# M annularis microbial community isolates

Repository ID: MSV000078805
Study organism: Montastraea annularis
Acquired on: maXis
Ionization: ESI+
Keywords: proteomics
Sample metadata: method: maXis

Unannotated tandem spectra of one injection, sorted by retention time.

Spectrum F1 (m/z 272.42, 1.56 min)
#Ion m/z	RA
198.93	343
198.95	343
209.90	349
214.92	407
216.94	407
221.45	354
222.91	372
224.96	360
226.40	360
232.90	378
232.93	552
234.95	999
241.94	354
250.95	523
251.93	447
257.97	546
258.44	372
260.40	343

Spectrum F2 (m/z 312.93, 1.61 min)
#Ion m/z	RA
98.38	110
127.52	110
232.94	118
242.94	110
244.18	128
258.90	378
260.91	156
268.91	132
271.92	114
276.91	256
277.91	229
278.91	169
287.13	124
290.90	171
294.92	999
294.97	116
295.91	154
312.93	205

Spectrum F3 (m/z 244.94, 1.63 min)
#Ion m/z	RA
150.04	373
155.92	491
171.41	619
176.90	507
180.94	380
182.94	436
185.91	420
187.91	404
189.13	539
194.91	404
204.41	389
204.91	491
207.93	380
208.96	428
212.92	650
221.92	579
230.93	999
231.43	460

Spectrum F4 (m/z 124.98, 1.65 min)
#Ion m/z	RA
115.97	999
116.93	588

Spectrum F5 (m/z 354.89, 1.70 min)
#Ion m/z	RA
187.58	583
194.91	520
212.92	780
230.93	500
242.56	593
251.95	510
286.91	552
296.95	541
300.58	687
302.89	572
310.95	510
314.94	603
327.21	614
329.89	635
330.40	562
332.88	999
335.91	500
339.90	583

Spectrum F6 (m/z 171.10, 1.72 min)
#Ion m/z	RA
104.71	420
110.96	379
122.95	344
125.48	427
130.01	496
133.98	400
134.94	999
135.94	331
146.48	379
148.47	372
151.06	324
152.23	331
152.95	627
154.96	386
164.00	441
164.46	358
170.97	572
171.10	668

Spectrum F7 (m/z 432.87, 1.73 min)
#Ion m/z	RA
239.94	508
276.85	455
319.49	455
320.33	446
326.82	490
327.87	482
337.88	508
349.45	518
357.98	553
366.87	508
371.86	464
374.37	464
377.93	455
414.85	633
415.54	526
418.83	490
419.16	598
432.87	999

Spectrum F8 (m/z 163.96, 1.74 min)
#Ion m/z	RA
97.96	292
106.97	469
115.97	340
116.97	258
118.94	265
120.08	347
124.98	999
132.49	462
133.98	958
134.94	258
135.98	401
142.98	313
143.48	292
144.00	387
144.09	442
162.01	340
162.12	313
163.96	727

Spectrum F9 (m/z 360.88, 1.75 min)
#Ion m/z	RA
100.04	646
188.53	575
203.49	535
252.91	666
258.86	747
270.91	575
272.88	999
290.89	545
298.91	696
299.90	585
317.56	686
330.88	504
331.89	555
334.75	605
335.66	504
336.91	888
351.37	504
360.82	646

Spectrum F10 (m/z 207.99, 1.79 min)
#Ion m/z	RA
112.70	337
120.95	617
150.10	318
154.47	312
156.09	363
156.97	611
159.94	363
166.92	356
166.96	356
175.95	337
176.90	337
176.96	414
178.13	350
180.98	344
184.97	999
194.91	465
198.91	337
203.94	382

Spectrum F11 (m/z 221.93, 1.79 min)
#Ion m/z	RA
134.94	269
152.95	302
161.13	218
162.97	214
171.12	252
173.47	260
180.95	999
181.92	222
181.95	218
182.93	227
184.96	290
194.44	264
198.96	642
200.95	294
208.93	218
209.64	256
216.96	243
220.18	227

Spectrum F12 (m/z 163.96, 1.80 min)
#Ion m/z	RA
115.97	448
116.47	362
116.93	275
124.63	346
124.97	322
125.11	252
133.98	999
134.94	307
134.98	338
135.79	283
141.97	346
143.47	448
144.00	291
145.95	409
154.96	448
162.01	299
163.96	338
164.13	244

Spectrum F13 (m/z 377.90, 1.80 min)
#Ion m/z	RA
153.48	566
243.87	544
303.54	566
310.94	655
311.88	577
323.87	888
328.38	588
329.88	777
330.85	688
330.88	710
331.22	999
335.54	799
336.23	599
342.86	611
346.54	577
354.55	644
358.86	544
361.88	688

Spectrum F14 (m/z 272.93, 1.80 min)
#Ion m/z	RA
170.94	162
176.98	145
198.93	246
212.92	156
214.92	363
216.94	352
231.90	154
232.93	220
234.91	151
234.95	999
240.93	173
243.91	184
254.93	165
257.97	212
259.02	137
260.92	349
262.92	148
267.92	198

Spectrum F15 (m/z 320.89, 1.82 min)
#Ion m/z	RA
213.89	398
221.93	413
230.93	458
233.90	413
233.93	406
251.95	428
255.38	413
261.42	548
270.32	481
274.93	451
290.90	999
290.97	466
292.89	518
294.92	428
298.39	421
299.42	436
306.90	683
317.39	443

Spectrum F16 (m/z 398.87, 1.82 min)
#Ion m/z	RA
243.34	999
292.85	457
297.88	449
309.22	415
310.92	508
314.34	474
319.38	517
319.88	584
338.39	483
339.12	508
346.89	474
352.87	432
354.89	542
356.38	491
357.89	753
363.32	593
377.90	500
377.96	491

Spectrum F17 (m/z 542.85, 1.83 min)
#Ion m/z	RA
301.25	438
332.86	415
348.78	469
372.01	377
380.85	500
390.80	400
420.93	430
431.83	384
446.86	384
449.90	461
464.88	653
465.87	400
482.89	384
489.48	599
498.50	999
498.77	484
499.01	515
510.90	430

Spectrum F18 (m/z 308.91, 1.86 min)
#Ion m/z	RA
207.40	390
238.60	390
251.97	443
256.91	466
259.92	466
260.91	999
264.12	526
268.92	496
268.94	443
269.04	443
269.92	413
272.47	473
277.41	413
286.79	481
286.93	511
287.50	488
287.92	436
299.90	548

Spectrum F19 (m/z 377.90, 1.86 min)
#Ion m/z	RA
271.39	454
274.40	454
283.41	503
285.36	446
289.04	462
300.92	553
303.86	537
306.35	553
312.39	446
317.23	479
324.89	454
329.89	999
340.41	454
342.38	487
354.37	578
354.81	495
357.88	595
372.87	471

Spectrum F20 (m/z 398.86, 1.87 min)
#Ion m/z	RA
299.92	656
308.91	520
311.19	624
318.90	531
327.89	520
331.21	666
333.38	562
337.90	531
341.88	552
351.84	624
356.87	853
358.86	593
360.88	531
362.91	520
370.87	999
371.23	541
378.90	614
389.86	531

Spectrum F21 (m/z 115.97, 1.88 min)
#Ion m/z	RA
113.97	999

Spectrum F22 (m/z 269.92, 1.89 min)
#Ion m/z	RA
100.34	276
169.06	283
181.97	276
182.93	308
185.90	283
198.93	295
203.91	327
204.91	390
216.01	276
218.43	333
230.21	283
234.96	490
238.92	346
239.96	364
242.92	289
244.94	383
261.92	352
269.92	999

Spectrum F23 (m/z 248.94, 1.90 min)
#Ion m/z	RA
155.93	378
162.92	346
172.96	346
183.94	371
186.95	359
188.92	371
191.94	340
198.93	346
200.95	999
201.95	391
209.93	423
212.92	365
214.92	397
216.91	384
230.93	493
234.95	737
236.44	384
241.45	435

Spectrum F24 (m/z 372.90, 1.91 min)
#Ion m/z	RA
142.58	193
214.07	193
216.38	208
282.92	200
299.86	284
307.40	193
318.86	314
326.09	211
329.37	208
341.85	204
344.56	208
352.39	200
354.89	999
356.88	270
359.88	204
365.84	193
370.93	204
372.90	449

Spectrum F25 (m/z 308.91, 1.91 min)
#Ion m/z	RA
122.06	490
163.59	578
164.45	548
185.44	539
206.89	490
219.12	607
223.94	529
230.92	470
237.93	646
261.42	588
263.92	656
265.91	470
266.92	578
275.01	539
283.41	568
283.91	509
286.93	509
290.90	999

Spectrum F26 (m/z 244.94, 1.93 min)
#Ion m/z	RA
163.91	341
176.90	500
193.95	311
197.13	317
198.14	353
200.43	347
212.46	341
212.92	311
212.95	341
213.42	305
221.87	353
221.92	639
230.93	999
231.43	366
231.93	639
239.94	859
240.93	390
240.95	512

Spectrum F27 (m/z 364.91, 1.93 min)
#Ion m/z	RA
204.79	435
244.88	403
249.34	419
264.85	419
279.44	516
289.88	427
305.86	419
310.88	419
311.90	395
318.00	491
322.27	475
322.90	491
327.12	427
328.89	653
330.40	999
330.88	669
348.90	459
364.92	451

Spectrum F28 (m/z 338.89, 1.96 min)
#Ion m/z	RA
183.93	584
260.96	605
261.92	595
266.90	595
267.92	595
269.92	680
273.06	691
278.91	722
290.90	563
291.40	999
301.94	584
318.91	722
319.91	627
319.93	701
320.89	637
328.40	584
330.38	616
337.10	882

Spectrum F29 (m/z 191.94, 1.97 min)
#Ion m/z	RA
108.96	313
123.97	737
125.95	356
134.95	999
141.10	330
146.98	271
156.56	432
156.96	356
157.08	423
165.53	466
169.95	500
171.56	406
173.93	406
173.96	423
176.97	525
178.95	508
184.95	305
188.97	466

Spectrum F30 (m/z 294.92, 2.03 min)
#Ion m/z	RA
136.94	596
161.99	477
169.91	559
208.07	541
215.89	495
226.46	559
230.94	495
234.95	541
239.93	477
240.93	477
244.90	559
250.95	760
251.91	623
258.92	578
260.41	999
264.43	531
271.89	578
294.92	760

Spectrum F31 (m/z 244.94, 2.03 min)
#Ion m/z	RA
155.98	646
163.97	568
178.90	480
182.94	529
196.41	500
199.93	529
200.64	881
203.92	519
204.41	558
213.41	813
221.93	999
223.94	588
224.97	578
227.49	529
230.93	930
231.43	999
238.10	539
239.94	598

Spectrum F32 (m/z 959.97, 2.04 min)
#Ion m/z	RA
308.53	271
499.40	197
600.75	244
764.64	191
775.64	154
804.68	117
808.55	69
816.65	133
820.66	144
859.64	255
897.53	85
900.59	266
915.95	154
928.57	69
952.09	207
956.18	170
959.97	999
960.08	213

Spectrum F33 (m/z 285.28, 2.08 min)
#Ion m/z	RA
178.93	491
212.92	666
226.92	885
233.90	535
242.92	999
244.42	631
244.93	981
248.42	447
250.91	500
251.75	447
260.92	736
261.96	456
262.95	929
269.93	824
270.42	745
271.43	587
271.92	666
283.20	552

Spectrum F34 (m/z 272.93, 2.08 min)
#Ion m/z	RA
198.93	294
205.89	152
209.95	158
214.92	218
216.94	468
228.91	171
228.95	166
234.95	999
244.42	150
247.92	155
250.95	237
252.96	150
257.97	163
258.00	137
261.39	171
261.41	139
269.92	139
272.93	152

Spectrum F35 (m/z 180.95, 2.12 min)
#Ion m/z	RA
97.97	999
100.95	368
116.94	381
119.96	264
137.45	451
138.95	312
139.96	284
141.96	298
144.00	381
148.47	458
152.95	298
156.98	298
157.05	278
158.98	326
159.97	583
160.44	326
160.99	326
162.94	312

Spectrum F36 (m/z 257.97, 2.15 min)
#Ion m/z	RA
107.96	259
163.96	241
164.46	232
164.93	300
168.91	286
185.92	236
194.91	386
198.93	354
208.42	272
209.95	291
216.92	236
216.95	504
217.88	236
228.93	263
232.92	254
234.95	999
235.95	295
257.97	418

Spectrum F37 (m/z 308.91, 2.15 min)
#Ion m/z	RA
206.89	550
234.95	591
254.88	581
257.90	540
260.92	642
263.88	550
264.51	560
266.89	560
268.92	866
269.92	918
270.62	724
275.91	540
280.41	530
290.89	938
291.40	622
291.90	550
293.41	693
294.92	999

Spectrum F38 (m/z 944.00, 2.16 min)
#Ion m/z	RA
419.63	347
615.70	367
745.67	245
766.02	272
767.59	265
768.21	245
789.59	272
800.61	374
809.34	299
824.08	340
825.61	299
839.84	584
843.58	224
844.77	326
857.97	387
858.13	313
889.57	251
944.00	999

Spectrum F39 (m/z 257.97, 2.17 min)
#Ion m/z	RA
117.14	397
189.93	404
198.93	999
198.96	465
199.94	450
212.92	572
214.92	427
216.94	930
221.45	541
230.94	435
232.93	633
234.95	701
236.95	435
240.94	397
250.94	816
253.97	427
257.98	458
258.25	442

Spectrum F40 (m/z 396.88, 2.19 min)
#Ion m/z	RA
275.52	446
278.07	453
290.89	453
299.90	546
310.90	469
319.87	430
330.89	430
332.87	707
352.85	461
354.89	999
355.89	438
357.87	484
360.88	684
363.90	407
365.88	423
369.52	415
376.37	453
377.91	891

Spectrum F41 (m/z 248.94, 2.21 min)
#Ion m/z	RA
146.92	471
147.42	447
156.21	422
183.93	414
187.12	422
191.84	479
196.92	739
199.93	520
200.95	999
205.94	779
209.44	439
212.92	861
224.06	422
230.93	609
232.49	487
232.92	439
233.44	495
234.96	479

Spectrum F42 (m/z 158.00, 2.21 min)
#Ion m/z	RA
97.96	292
98.96	264
100.93	247
106.99	999
107.47	342
107.97	264
115.97	864
116.98	814
124.98	270
125.00	270
126.47	281
133.98	589
134.95	432
136.48	348
142.98	864
143.48	600
146.48	236
152.49	320

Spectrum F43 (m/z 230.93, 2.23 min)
#Ion m/z	RA
118.19	575
144.00	596
156.05	555
159.97	636
173.93	696
178.62	575
186.62	636
191.94	605
194.91	555
200.95	565
203.45	656
204.94	565
211.95	596
212.92	999
213.00	616
222.45	555
223.95	596
229.00	818

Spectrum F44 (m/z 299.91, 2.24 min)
#Ion m/z	RA
191.10	527
221.93	445
230.94	500
235.04	527
239.94	481
242.61	463
248.86	454
248.94	527
261.42	418
263.44	418
264.44	472
267.91	545
275.91	618
276.92	999
281.92	463
289.59	590
290.90	454
298.11	454

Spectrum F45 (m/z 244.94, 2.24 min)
#Ion m/z	RA
131.09	491
177.91	586
180.13	439
186.40	568
189.63	448
194.90	448
200.93	508
201.16	542
203.91	603
204.91	456
212.46	474
212.92	534
213.42	456
221.92	999
230.92	542
231.44	508
232.92	491
240.45	689

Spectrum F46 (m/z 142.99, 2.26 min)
#Ion m/z	RA
97.97	601
97.99	459
102.02	540
104.12	367
115.76	449
115.97	449
116.97	163
120.02	143
120.94	296
124.97	693
125.17	153
125.99	469
133.98	999
134.48	469
140.95	316
142.99	622

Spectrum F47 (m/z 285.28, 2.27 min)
#Ion m/z	RA
124.87	400
198.93	485
202.89	435
205.17	428
222.91	371
225.90	478
234.96	549
242.79	392
245.93	378
252.41	385
259.07	400
260.96	407
261.05	378
261.42	999
266.90	378
267.92	371
269.92	799
273.41	742

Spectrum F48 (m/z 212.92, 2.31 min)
#Ion m/z	RA
106.97	249
118.94	281
124.97	558
131.90	380
133.98	999
134.49	300
135.98	258
142.99	408
145.95	506
148.94	258
158.93	291
191.94	408
194.91	277
200.95	474
208.93	314
212.92	338
212.97	253
213.03	291

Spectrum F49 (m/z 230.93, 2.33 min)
#Ion m/z	RA
96.93	428
105.04	469
141.96	560
157.10	510
164.93	469
169.00	459
170.97	500
175.12	999
175.94	479
176.91	560
183.44	500
193.97	540
196.94	530
200.95	816
202.95	449
211.02	469
219.90	591
224.94	530

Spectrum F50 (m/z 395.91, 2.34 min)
#Ion m/z	RA
187.92	356
271.93	349
281.89	376
284.41	356
291.89	335
299.40	349
318.89	356
324.21	363
339.21	479
341.89	370
351.85	349
354.88	465
359.00	417
369.89	431
373.24	376
374.88	397
377.85	383
377.91	999

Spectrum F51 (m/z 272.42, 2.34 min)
#Ion m/z	RA
96.29	445
158.96	445
182.95	484
198.93	866
208.94	453
209.95	460
210.97	570
215.75	437
215.90	453
216.95	999
223.94	445
226.93	500
232.93	726
234.95	780
239.08	445
249.95	780
251.94	445
257.97	476

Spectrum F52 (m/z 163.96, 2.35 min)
#Ion m/z	RA
96.11	241
97.96	346
106.94	318
106.96	318
116.47	291
124.98	620
125.48	318
125.99	225
126.46	318
127.94	252
133.96	241
133.98	999
134.48	302
134.98	302
139.49	274
142.98	955
154.96	252
163.96	335

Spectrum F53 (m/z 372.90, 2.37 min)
#Ion m/z	RA
204.69	191
239.95	224
291.40	182
300.87	165
300.91	182
306.62	191
306.92	208
326.52	256
330.88	191
336.88	402
338.88	383
341.04	172
346.86	195
354.89	999
355.89	217
356.88	331
359.87	172
372.89	396

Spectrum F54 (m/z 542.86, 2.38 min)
#Ion m/z	RA
206.11	504
285.25	603
296.84	633
314.86	544
342.91	504
410.84	564
412.87	534
428.86	534
430.85	544
440.84	583
447.86	692
464.90	999
465.87	663
488.01	643
489.48	534
498.99	564
499.49	534
507.49	524

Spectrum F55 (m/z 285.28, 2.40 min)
#Ion m/z	RA
107.34	590
202.04	614
204.95	626
207.39	698
220.90	566
222.43	614
224.89	578
226.37	734
236.90	590
246.42	578
255.45	746
256.60	578
260.91	999
261.92	806
269.92	855
270.94	759
271.42	662
277.94	614

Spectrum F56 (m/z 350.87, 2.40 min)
#Ion m/z	RA
220.90	278
252.92	333
263.89	272
266.85	272
283.91	361
290.90	405
297.88	361
302.88	366
304.88	355
309.88	322
312.40	328
318.95	289
321.88	339
323.41	289
327.87	316
329.89	999
332.40	305
338.87	278

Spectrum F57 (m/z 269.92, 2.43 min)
#Ion m/z	RA
144.93	514
180.95	885
183.90	609
191.94	571
194.45	495
195.40	561
198.96	989
204.02	561
213.06	542
222.43	523
230.98	580
232.44	533
233.16	533
234.09	504
235.40	609
239.95	638
242.93	523
269.92	999

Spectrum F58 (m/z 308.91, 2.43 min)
#Ion m/z	RA
176.00	548
201.88	612
230.94	719
233.90	634
242.91	719
251.87	505
261.40	601
269.92	999
273.92	526
274.93	526
278.93	548
281.89	591
283.63	677
283.93	591
285.58	505
286.94	687
299.89	849
307.26	612

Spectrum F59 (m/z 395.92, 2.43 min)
#Ion m/z	RA
158.42	525
179.01	536
215.43	649
223.92	525
254.88	556
290.90	618
297.90	505
300.80	711
308.91	844
318.36	639
330.85	525
330.88	659
354.90	999
360.05	566
366.87	536
367.90	566
377.90	711
395.90	679

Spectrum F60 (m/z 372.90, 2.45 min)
#Ion m/z	RA
162.94	218
243.87	202
273.84	225
275.86	233
286.98	214
298.16	218
303.88	249
318.86	303
323.23	218
334.22	225
336.88	478
337.87	268
343.87	222
354.88	999
355.88	354
356.88	268
358.88	222
372.90	400

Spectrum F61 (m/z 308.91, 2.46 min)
#Ion m/z	RA
215.95	427
233.90	451
243.40	491
246.90	387
247.92	435
248.93	443
256.91	387
261.91	483
264.39	403
269.90	524
270.92	999
279.90	419
282.89	524
286.93	604
293.39	395
296.39	411
299.90	508
309.13	644

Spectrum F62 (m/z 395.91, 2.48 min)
#Ion m/z	RA
196.42	419
263.88	440
290.90	412
291.89	657
296.98	447
301.36	405
310.20	405
321.85	405
329.89	587
333.85	433
342.53	475
354.88	412
359.88	503
361.53	468
377.91	999
378.90	538
394.20	482
395.98	440

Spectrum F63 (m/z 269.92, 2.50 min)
#Ion m/z	RA
162.93	526
190.44	505
204.95	673
215.89	536
221.93	610
225.39	526
229.47	694
229.59	547
230.89	558
230.93	999
239.93	536
247.93	558
251.91	831
253.95	547
254.91	547
260.92	610
267.96	558
269.92	610

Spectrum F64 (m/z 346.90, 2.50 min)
#Ion m/z	RA
99.92	476
104.22	467
143.13	532
202.89	467
209.09	495
260.91	495
263.60	570
284.89	541
284.92	476
288.58	532
290.89	625
298.90	476
300.92	541
302.89	504
308.91	999
325.07	514
333.39	476
347.15	476

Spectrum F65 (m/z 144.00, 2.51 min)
#Ion m/z	RA
96.68	284
97.50	316
97.97	245
103.96	561
107.46	354
116.93	290
116.97	380
123.97	271
124.97	999
125.98	361
126.97	264
128.02	239
131.99	297
133.98	844
134.48	361
134.95	277
135.94	284
144.00	284

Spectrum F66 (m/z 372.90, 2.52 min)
#Ion m/z	RA
185.99	177
269.91	145
272.90	158
294.35	228
298.57	145
301.65	155
311.99	218
314.17	145
320.88	161
325.34	174
327.87	164
336.87	231
337.87	307
354.88	999
354.94	155
360.36	168
372.63	180
372.91	199

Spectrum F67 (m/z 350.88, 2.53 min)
#Ion m/z	RA
140.03	422
150.06	456
177.85	500
185.91	482
187.57	525
230.93	534
253.42	474
283.93	508
290.90	930
294.89	482
301.91	439
310.89	465
314.39	474
319.87	465
320.88	542
329.89	999
330.03	439
335.60	500

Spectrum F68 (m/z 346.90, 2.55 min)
#Ion m/z	RA
206.89	426
227.97	363
244.51	454
252.43	419
254.91	398
262.91	391
267.91	433
277.86	426
281.89	370
290.88	377
297.90	398
313.89	391
316.90	405
317.89	426
319.40	391
342.14	468
343.66	391
347.15	999

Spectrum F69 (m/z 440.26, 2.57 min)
#Ion m/z	RA
142.60	440
311.07	431
314.86	424
329.12	567
334.10	424
338.89	448
366.87	480
375.64	551
376.73	456
378.87	999
389.88	456
394.83	543
396.88	903
397.18	431
415.90	536
427.41	431
438.44	536
440.25	839

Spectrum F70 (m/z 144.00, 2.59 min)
#Ion m/z	RA
97.99	500
115.97	415
116.93	462
122.03	490
124.97	801
125.48	528
126.00	368
130.01	434
133.98	999
144.00	396

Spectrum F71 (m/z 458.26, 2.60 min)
#Ion m/z	RA
171.08	609
189.09	664
259.61	410
286.14	999
329.90	438
340.87	410
347.15	424
366.50	540
393.52	390
398.87	445
408.06	445
413.62	486
422.19	513
424.13	452
450.45	397
451.84	424
455.19	417
458.22	410

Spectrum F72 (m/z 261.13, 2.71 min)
#Ion m/z	RA
129.11	246
133.98	264
137.94	255
142.99	281
177.91	268
180.95	610
198.94	311
216.46	264
222.42	251
226.93	303
227.09	277
233.90	285
234.95	463
235.94	294
237.45	298
244.93	579
257.62	268
261.13	999

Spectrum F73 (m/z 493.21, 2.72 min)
#Ion m/z	RA
147.08	619
203.73	629
263.14	699
306.62	609
339.65	829
354.10	699
354.16	779
366.16	609
389.66	619
426.17	629
441.44	619
441.53	609
449.60	659
452.56	779
491.22	839
491.58	999
493.21	949
493.54	659

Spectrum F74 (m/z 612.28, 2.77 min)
#Ion m/z	RA
129.10	500
237.17	500
321.08	510
329.70	583
408.20	541
423.75	593
426.83	510
458.71	624
479.26	572
498.18	552
526.12	759
542.75	603
567.23	510
572.25	541
574.29	520
591.73	572
609.29	999
610.30	562
